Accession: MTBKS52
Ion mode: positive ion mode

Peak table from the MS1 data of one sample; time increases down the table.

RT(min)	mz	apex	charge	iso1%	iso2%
16.47	746.576	3.3e1	-	-	-
16.47	526.533	3.0e1	-	-	-
16.47	385.295	2.6e1	-	-	-
16.47	498.502	2.4e1	-	-	-
16.48	338.348	5.5e1	-	-	-
16.48	607.292	4.4e1	-	-	-
16.48	758.606	3.6e1	-	-	-
16.48	184.993	3.0e1	-	-	-
16.48	103.959	2.5e1	-	-	-
16.48	623.639	2.1e1	-	-	-
16.48	371.281	2.0e1	-	-	-
16.48	366.331	1.8e1	-	-	-
16.49	540.547	3.9e1	-	-	-
16.49	662.661	3.2e1	-	-	-
16.49	143.964	2.9e1	-	-	-
16.49	313.241	2.7e1	-	-	-
16.49	567.570	2.6e1	-	-	-
16.49	508.487	2.2e1	-	-	-
16.49	704.706	1.6e1	-	-	-
16.49	811.545	1.6e1	-	-	-
16.50	787.472	2.8e1	-	-	-
16.50	714.567	2.6e1	-	-	-
16.50	675.657	2.1e1	-	-	-
16.50	494.463	1.7e1	-	-	-
16.51	580.579	6.3e1	-	-	-
16.51	632.609	3.8e1	-	-	-
16.51	607.600	2.9e1	-	-	-
16.51	573.519	2.5e1	-	-	-
16.51	569.573	2.1e1	-	-	-
16.51	391.299	2.0e1	-	-	-
16.51	243.890	1.7e1	-	-	-
16.51	564.560	4.2e1	-	-	-
16.51	182.195	3.7e1	-	-	-
16.51	636.646	3.3e1	-	-	-
16.51	102.131	3.0e1	-	-	-
16.51	534.505	2.8e1	-	-	-
16.51	581.592	2.8e1	-	-	-
16.51	619.611	2.7e1	-	-	-
16.51	609.621	2.6e1	-	-	-
16.51	631.613	1.8e1	-	-	-
